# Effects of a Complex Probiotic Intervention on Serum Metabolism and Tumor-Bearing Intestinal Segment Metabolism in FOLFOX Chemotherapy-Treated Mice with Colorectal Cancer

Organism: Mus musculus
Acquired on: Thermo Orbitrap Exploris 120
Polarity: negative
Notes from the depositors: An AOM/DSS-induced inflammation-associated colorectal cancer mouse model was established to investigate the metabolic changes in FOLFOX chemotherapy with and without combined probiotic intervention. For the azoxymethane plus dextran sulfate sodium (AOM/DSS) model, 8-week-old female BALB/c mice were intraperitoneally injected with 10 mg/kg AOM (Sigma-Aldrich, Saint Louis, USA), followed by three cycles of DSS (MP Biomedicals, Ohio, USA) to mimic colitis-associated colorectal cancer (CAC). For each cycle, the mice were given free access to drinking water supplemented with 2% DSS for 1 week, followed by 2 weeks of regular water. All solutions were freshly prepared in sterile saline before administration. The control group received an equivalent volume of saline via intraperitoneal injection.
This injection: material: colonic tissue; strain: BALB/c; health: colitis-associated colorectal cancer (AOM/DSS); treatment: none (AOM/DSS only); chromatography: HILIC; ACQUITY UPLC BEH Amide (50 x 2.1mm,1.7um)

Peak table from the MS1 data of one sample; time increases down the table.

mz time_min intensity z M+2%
512.334 2.02 1.1e6 - -
523.275 2.02 9.6e5 1 -
539.248 2.02 6.7e5 - -
536.274 2.02 3.0e5 - -
515.308 2.02 2.7e5 - -
157.025 2.02 2.4e5 - -
113.035 2.02 1.3e5 - -
158.060 2.02 1.3e5 - -
115.040 2.02 8.1e4 - -
283.081 2.04 7.6e5 - -
424.282 2.04 5.0e5 - -
330.202 2.04 2.7e5 - -
341.005 2.04 1.7e5 - -
412.058 2.04 1.2e5 - -
425.982 2.04 1.1e5 - -
510.037 2.04 8.6e4 - -
327.027 2.04 8.6e4 - -
313.037 2.04 8.6e4 - -
155.009 2.05 5.0e5 - -
111.020 2.05 4.6e5 - -
450.026 2.05 3.0e5 - -
437.027 2.05 2.1e5 - -
434.052 2.05 1.9e5 - -
196.047 2.05 1.4e5 - -
239.987 2.05 1.1e5 - -
428.035 2.05 1.1e5 - -
431.010 2.05 8.7e4 - -
98.029 2.05 8.6e4 - -
157.994 2.05 8.0e4 - -
410.266 2.06 3.8e5 - -
453.001 2.06 2.8e5 - -
447.052 2.06 2.2e5 - -
370.230 2.06 1.3e5 - -
468.975 2.06 1.2e5 3 -
721.080 2.06 1.1e5 - -
537.978 2.06 1.0e5 - -
466.000 2.06 9.8e4 - -
284.061 2.07 5.6e5 1 -
431.078 2.07 1.5e5 - -
257.042 2.07 8.7e4 - -
98.020 2.07 8.4e4 - -
158.988 2.08 1.2e5 - -
234.975 2.08 1.1e5 - -
201.057 2.09 7.6e5 - -
151.061 2.09 5.8e5 - -
189.040 2.09 4.7e5 - -
286.176 2.09 3.5e5 - -
246.991 2.09 2.2e5 - -
200.060 2.09 2.1e5 - -
302.054 2.10 9.0e5 - -
296.072 2.10 7.5e5 1 -
349.171 2.10 1.6e5 - -
89.021 2.10 1.3e5 - -
492.256 2.12 9.9e5 1 -
508.230 2.12 7.4e5 1 -
369.227 2.12 7.1e5 - -
489.282 2.12 6.0e5 1 -
505.255 2.12 4.5e5 1 -
443.255 2.12 3.7e5 1 32
503.266 2.12 3.4e5 1 -
815.565 2.12 2.8e5 - -
429.261 2.12 2.6e5 - -
432.222 2.12 2.5e5 - -
675.359 2.12 2.4e5 1 -
593.208 2.12 2.2e5 1 -
497.310 2.12 1.7e5 - -
577.233 2.12 1.6e5 - -
465.237 2.12 1.5e5 - -
590.233 2.12 1.3e5 - -
574.259 2.12 1.3e5 - -
552.265 2.12 1.3e5 - -
445.234 2.12 1.2e5 - -
481.211 2.12 1.1e5 - -
279.134 2.12 1.0e5 - -
587.258 2.12 1.0e5 - -
555.239 2.12 9.6e4 - -
491.261 2.12 9.4e4 - -
568.242 2.12 8.6e4 - -
697.341 2.12 8.6e4 - -
678.184 2.12 8.2e4 - -
453.284 2.13 9.8e5 1 -
265.118 2.13 6.2e5 - -
111.947 2.13 2.3e5 - -
491.240 2.13 9.3e4 - -
475.266 2.13 9.1e4 - -
247.042 2.14 3.2e5 - -
184.047 2.14 1.5e5 - -
243.898 2.14 1.5e5 - -
188.971 2.15 2.4e5 - -
244.896 2.15 1.5e5 - -
121.944 2.15 1.1e5 - -
162.939 2.16 6.9e5 - -
206.974 2.16 4.5e5 1 -
225.926 2.16 3.4e5 - -
119.946 2.16 3.0e5 - -
172.994 2.16 1.8e5 - -
205.961 2.16 1.1e5 - -
335.059 2.16 9.1e4 - -
231.943 2.16 8.5e4 - -
201.124 2.18 8.2e5 1 -
202.987 2.18 5.9e5 - -
187.009 2.18 5.1e5 1 12
286.101 2.18 1.0e5 - -
189.984 2.18 8.7e4 - -
255.159 2.18 8.2e4 - -
231.134 2.19 5.8e5 - -
129.030 2.19 4.5e5 - -
86.024 2.19 2.5e5 - -
142.975 2.19 2.2e5 - -
235.108 2.19 1.9e5 - -
316.111 2.19 1.2e5 - -
187.108 2.19 1.0e5 - -
214.007 2.19 8.2e4 - -
243.061 2.20 1.1e6 1 -
221.092 2.20 1.1e6 1 -
242.077 2.20 9.1e5 1 -
251.103 2.20 7.8e5 1 -
127.001 2.20 7.0e5 - -
306.057 2.20 2.4e5 - -
328.039 2.20 1.8e5 - -
306.070 2.20 1.4e5 - -
336.061 2.20 1.0e5 - -
273.065 2.20 9.5e4 - -
302.098 2.20 8.1e4 - -
336.080 2.21 1.3e5 - -
142.050 2.22 1.0e5 - -
144.030 2.24 5.8e5 - -
126.019 2.24 5.2e5 - -
229.007 2.24 2.8e5 - -
82.029 2.24 8.1e4 - -
230.996 2.25 4.0e5 - -
194.905 2.25 8.2e4 - -
219.080 2.26 1.4e5 - -
172.097 2.29 9.2e4 - -
278.087 2.30 4.6e5 1 -
314.064 2.30 3.5e5 1 32
249.091 2.30 2.8e5 - -
101.980 2.30 1.9e5 - -
159.965 2.30 1.5e5 - -
148.970 2.30 9.1e4 - -
222.951 2.31 4.3e5 - -
572.298 2.31 1.4e5 - -
180.027 2.31 1.1e5 - -
98.020 2.31 8.4e4 - -
220.082 2.32 2.5e5 - -
260.077 2.32 1.4e5 - -
256.012 2.32 9.3e4 - -
570.281 2.32 9.2e4 - -
192.958 2.32 8.8e4 - -
568.266 2.34 6.1e5 1 -
256.058 2.34 5.4e5 1 39
231.134 2.34 4.2e5 - -
119.034 2.34 2.4e5 - -
242.051 2.34 2.3e5 - -
336.080 2.34 1.8e5 - -
174.067 2.34 1.4e5 - -
333.105 2.34 1.1e5 - -
264.073 2.34 1.0e5 - -
280.103 2.34 9.6e4 - -
643.287 2.35 3.4e5 - -
544.266 2.35 2.5e5 1 -
215.027 2.35 1.5e5 - -
619.287 2.36 1.2e6 1 -
522.282 2.36 5.0e5 1 -
495.271 2.36 1.9e5 1 -
116.972 2.36 9.4e4 - -
285.093 2.37 5.1e5 - -
222.097 2.37 2.4e5 - -
236.078 2.37 1.3e5 - -
520.266 2.37 1.2e5 - -
251.014 2.39 3.6e5 - -
229.032 2.39 2.8e5 - -
262.954 2.39 1.3e5 - -
197.042 2.39 1.3e5 - -
267.993 2.39 1.1e5 - -
188.082 2.39 1.0e5 - -
98.021 2.39 9.2e4 - -
266.988 2.39 9.0e4 - -
468.957 2.39 8.6e4 - -
181.009 2.39 8.5e4 - -
183.015 2.41 9.3e5 1 -
134.047 2.41 4.3e5 - -
253.092 2.41 1.3e5 - -
187.108 2.42 8.5e5 1 -
546.280 2.42 2.0e5 - -
609.276 2.42 1.6e5 - -
172.957 2.42 1.4e5 - -
562.254 2.42 1.3e5 - -
399.955 2.42 1.3e5 - -
481.957 2.42 1.1e5 - -
625.249 2.42 1.0e5 - -
272.086 2.42 9.5e4 - -
383.980 2.43 1.8e5 1 -
368.005 2.43 1.4e5 - -
463.008 2.43 1.3e5 - -
478.983 2.43 1.1e5 - -
484.932 2.43 9.0e4 - -
203.999 2.44 6.3e5 - -
236.991 2.44 2.8e5 1 -
465.982 2.44 1.4e5 - -
173.093 2.44 1.3e5 - -
441.016 2.44 1.2e5 - -
443.991 2.44 8.8e4 - -
681.321 2.45 4.1e5 - -
205.997 2.45 9.7e4 - -
201.124 2.46 1.0e6 1 -
597.302 2.46 7.6e5 - -
286.002 2.46 2.6e5 1 -
327.217 2.46 2.4e5 - -
286.101 2.46 1.1e5 - -
300.038 2.46 8.5e4 - -
329.232 2.48 4.6e5 1 -
306.082 2.48 4.4e5 1 -
246.074 2.48 4.2e5 - -
322.060 2.48 2.5e5 - -
249.048 2.48 2.2e5 - -
262.048 2.48 1.9e5 - -
388.085 2.48 1.6e5 - -
404.061 2.48 1.4e5 - -
309.057 2.48 1.4e5 - -
583.323 2.49 1.0e6 1 -
367.060 2.49 9.0e5 1 -
380.060 2.49 7.8e5 1 -
628.169 2.49 6.3e5 - -
383.034 2.49 5.7e5 - -
565.174 2.49 4.0e5 - -
462.063 2.49 2.9e5 - -
424.094 2.49 2.9e5 - -
465.037 2.49 2.6e5 - -
440.072 2.49 2.6e5 - -
446.089 2.49 2.2e5 - -
147.045 2.49 1.8e5 - -
449.063 2.49 1.6e5 - -
522.073 2.49 1.5e5 - -
468.012 2.49 1.3e5 - -
318.060 2.49 1.3e5 - -
254.220 2.49 1.3e5 - -
506.098 2.49 1.2e5 - -
340.042 2.49 1.2e5 - -
427.069 2.49 1.2e5 - -
478.037 2.49 1.1e5 - -
443.047 2.49 1.0e5 - -
452.038 2.49 1.0e5 - -
443.114 2.49 9.1e4 - -
481.011 2.49 8.9e4 - -
525.048 2.49 8.6e4 - -
160.061 2.50 6.0e5 - -
206.045 2.50 1.8e5 - -
199.037 2.50 1.5e5 - -
302.096 2.50 1.5e5 - -
162.055 2.50 9.9e4 - -
217.119 2.51 1.2e6 1 -
557.308 2.51 5.9e5 - -
267.025 2.51 2.5e5 - -
349.099 2.51 1.9e5 - -
393.240 2.51 8.6e4 - -
138.987 2.51 8.4e4 - -
103.039 2.52 7.9e5 - -
272.098 2.52 7.6e5 1 -
212.090 2.52 5.0e5 - -
237.972 2.52 4.6e5 - -
288.075 2.52 4.0e5 1 -
221.092 2.52 3.3e5 - -
87.045 2.52 2.8e5 - -
228.063 2.52 2.4e5 - -
292.129 2.52 2.4e5 - -
253.946 2.52 2.1e5 - -
234.998 2.52 2.1e5 - -
327.092 2.52 2.0e5 - -
215.108 2.52 1.9e5 - -
370.077 2.52 1.9e5 - -
436.086 2.52 1.8e5 - -
234.986 2.52 1.8e5 - -
291.094 2.52 1.2e5 - -
336.061 2.52 1.2e5 - -
273.065 2.52 1.1e5 - -
85.029 2.52 8.6e4 - -
240.098 2.52 8.2e4 - -
237.961 2.52 8.2e4 - -
203.045 2.53 1.2e6 1 -
275.117 2.53 2.3e5 - -
219.080 2.53 2.1e5 - -
205.065 2.53 1.8e5 - -
354.101 2.53 1.7e5 - -
158.048 2.53 1.1e5 - -
215.064 2.53 1.0e5 - -
275.072 2.53 9.5e4 - -
305.055 2.53 9.1e4 - -
452.079 2.53 9.0e4 - -
266.041 2.54 2.9e5 1 -
283.255 2.54 9.2e4 - -
322.076 2.56 2.9e5 - -
303.080 2.56 2.5e5 - -
300.105 2.56 2.5e5 - -
341.109 2.57 5.6e5 - -
363.091 2.57 3.1e5 - -
99.006 2.57 2.7e5 - -
379.065 2.57 1.9e5 - -
376.091 2.57 1.9e5 - -
361.988 2.57 1.3e5 - -
300.094 2.57 1.2e5 - -
436.103 2.57 1.2e5 - -
360.116 2.58 2.9e5 - -
102.056 2.58 1.4e5 - -
285.093 2.58 1.2e5 - -
173.093 2.58 8.1e4 - -
196.001 2.59 2.9e5 - -
444.208 2.59 1.3e5 - -
179.066 2.59 9.7e4 - -
357.060 2.59 8.2e4 - -
87.020 2.60 7.4e5 - -
235.075 2.60 2.2e5 1 -
193.001 2.60 8.6e4 - -
421.271 2.60 8.4e4 - -
112.988 2.61 1.1e6 1 -
228.083 2.61 1.1e6 1 5
244.082 2.61 7.9e5 1 -
225.108 2.61 6.2e5 - -
262.092 2.61 5.6e5 1 -
155.020 2.61 5.2e5 - -
189.066 2.61 3.4e5 - -
278.087 2.61 2.8e5 - -
227.139 2.61 2.5e5 - -
208.118 2.61 1.8e5 - -
330.166 2.61 1.6e5 - -
307.099 2.61 1.4e5 1 -
198.089 2.61 1.2e5 - -
304.124 2.61 1.2e5 - -
154.947 2.61 1.2e5 - -
296.182 2.61 1.1e5 - -
221.066 2.61 1.1e5 - -
260.077 2.61 9.3e4 - -
124.040 2.61 9.1e4 - -
281.013 2.61 9.0e4 - -
231.098 2.61 9.0e4 - -
253.216 2.62 6.2e5 - -
293.207 2.62 3.9e5 - -
139.026 2.63 1.1e6 1 4
138.042 2.63 5.0e5 - -
348.126 2.63 3.7e5 - -
264.034 2.63 2.0e5 - -
468.169 2.63 2.0e5 - -
183.028 2.63 2.0e5 - -
96.020 2.63 1.8e5 - -
282.982 2.63 1.5e5 - -
467.185 2.63 1.4e5 - -
347.142 2.63 1.3e5 - -
263.050 2.63 1.2e5 - -
339.036 2.63 9.8e4 - -
179.038 2.63 9.0e4 - -
244.043 2.65 1.1e6 1 -
267.009 2.65 3.6e5 - -
116.035 2.65 2.1e5 - -
364.086 2.65 1.9e5 - -
340.020 2.65 1.6e5 - -
266.025 2.65 1.5e5 - -
395.255 2.65 1.0e5 - -
154.036 2.66 7.1e5 1 -
280.235 2.66 6.3e5 - -
324.042 2.66 1.5e5 - -
272.061 2.66 1.3e5 - -
102.019 2.66 1.1e5 - -
299.072 2.67 1.2e5 - -
292.129 2.67 1.1e5 - -
187.108 2.68 3.6e5 - -
219.048 2.68 1.3e5 - -
253.092 2.68 1.1e5 - -
219.977 2.69 1.1e6 1 -
143.991 2.69 5.7e5 - -
162.939 2.69 3.1e5 - -
235.973 2.69 2.9e5 - -
174.992 2.69 2.8e5 - -
487.235 2.69 2.3e5 - -
206.974 2.69 2.2e5 - -
463.008 2.69 2.2e5 1 16
383.980 2.69 2.1e5 - -
130.050 2.69 1.9e5 - -
368.005 2.69 1.7e5 - -
465.982 2.69 1.3e5 - -
481.958 2.69 1.3e5 - -
447.033 2.69 1.1e5 - -
181.071 2.70 7.7e5 - -
244.066 2.70 3.9e5 - -
301.979 2.70 3.1e5 - -
222.951 2.70 3.0e5 - -
223.019 2.70 1.5e5 - -
399.955 2.70 1.4e5 - -
205.000 2.70 9.8e4 - -
236.004 2.71 3.1e5 - -
236.970 2.71 1.0e5 - -
217.047 2.71 9.1e4 - -
341.082 2.73 1.2e6 - -
290.054 2.73 5.2e5 1 13
306.032 2.73 2.9e5 - -
230.046 2.73 2.6e5 - -
233.021 2.73 2.1e5 - -
372.057 2.73 1.9e5 - -
388.033 2.73 1.7e5 - -
328.106 2.73 1.5e5 - -
470.035 2.73 1.0e5 - -
